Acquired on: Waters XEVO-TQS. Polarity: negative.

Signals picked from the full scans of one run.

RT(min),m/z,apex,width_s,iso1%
3.43,170.317,1.9e6,20,-
3.43,203.040,1.8e6,41,-
3.43,245.304,1.6e6,51,-
3.43,292.433,1.6e6,31,-
3.47,464.736,2.5e6,16,-
3.47,175.120,1.6e6,8,-
3.47,203.296,1.5e6,24,-
3.47,174.543,1.4e6,20,-
3.47,233.714,1.4e6,8,-
3.47,336.999,1.1e6,29,-
3.47,311.130,1.1e6,10,-
3.50,58.370,3.9e6,16,-
3.50,163.208,3.6e6,12,-
3.50,94.748,2.8e6,18,-
3.50,58.306,2.3e6,14,-
3.50,94.684,2.2e6,20,-
3.50,245.112,2.1e6,31,-
3.50,273.799,1.7e6,10,-
3.50,232.433,1.6e6,57,-
3.50,94.620,1.5e6,16,-
3.50,189.080,1.1e6,16,-
3.50,235.378,9.6e5,41,-
3.50,219.882,9.5e5,24,-
3.50,116.394,9.3e5,20,-
3.53,112.616,3.5e6,12,-
3.53,163.272,3.4e6,18,-
3.53,513.267,3.3e6,22,-
3.53,59.395,3.2e6,18,-
3.53,113.000,3.1e6,10,-
3.53,155.395,2.4e6,12,-
3.53,311.194,2.2e6,14,-
3.53,513.395,2.1e6,14,-
3.53,255.421,2.0e6,35,-
3.53,233.521,1.8e6,14,-
3.53,155.459,1.8e6,16,-
3.53,234.866,1.7e6,18,-
3.53,174.607,1.7e6,24,-
3.53,293.329,1.6e6,67,-
3.53,283.596,1.6e6,24,-
3.53,196.893,1.5e6,10,-
3.53,116.523,1.4e6,20,-
3.53,174.479,1.4e6,49,-
3.53,282.828,1.3e6,27,-
3.53,209.188,1.3e6,20,-
3.53,513.715,1.3e6,33,-
3.53,212.325,1.2e6,20,-
3.53,235.314,1.1e6,20,-
3.53,233.906,9.5e5,18,-
3.57,154.819,4.9e6,16,-
3.57,182.740,4.8e6,16,-
3.57,168.203,4.7e6,12,-
3.57,118.764,4.3e6,22,-
3.57,173.455,3.5e6,12,-
3.57,182.676,3.3e6,20,-
3.57,119.340,2.5e6,14,-
3.57,219.690,2.4e6,24,-
3.57,195.164,2.3e6,16,-
3.57,155.331,2.3e6,14,-
3.57,512.883,1.9e6,39,-
3.57,195.099,1.9e6,22,-
3.57,334.822,1.8e6,22,-
3.57,118.508,1.5e6,29,-
3.57,194.651,1.5e6,16,-
3.57,387.006,1.4e6,41,-
3.57,220.330,1.2e6,29,-
3.57,202.592,1.0e6,39,-
3.57,135.223,1.0e6,12,-
3.57,335.270,9.3e5,37,-
3.60,162.632,4.5e6,12,-
3.60,262.657,2.7e6,14,-
3.60,162.440,2.6e6,12,-
3.60,216.744,2.1e6,18,-
3.60,334.886,2.0e6,12,-
3.60,61.893,1.8e6,12,-
3.60,310.682,1.8e6,12,-
3.60,293.137,1.7e6,24,-
3.60,283.340,1.7e6,14,-
3.60,95.196,1.6e6,41,-
3.60,135.287,1.6e6,22,-
3.60,156.612,1.5e6,12,-
3.60,157.189,1.5e6,16,-
3.60,287.374,1.4e6,18,-
3.60,202.720,1.2e6,69,-
3.60,282.892,8.9e5,29,-
3.60,255.678,8.9e5,12,-
3.64,212.390,4.0e6,12,-
3.64,310.938,1.8e6,24,-
3.64,245.176,1.7e6,57,-
3.64,283.468,1.2e6,14,-
3.64,335.398,1.0e6,27,-
3.67,235.122,1.5e6,12,-
3.67,286.926,1.4e6,10,-
3.67,283.404,9.6e5,12,-
3.70,202.848,2.2e6,29,-
3.70,234.930,1.5e6,73,-
3.70,448.665,1.5e6,8,-
3.70,218.537,1.4e6,29,-
3.70,235.058,1.4e6,16,-
3.70,287.054,1.2e6,37,-
3.70,174.159,1.1e6,29,-
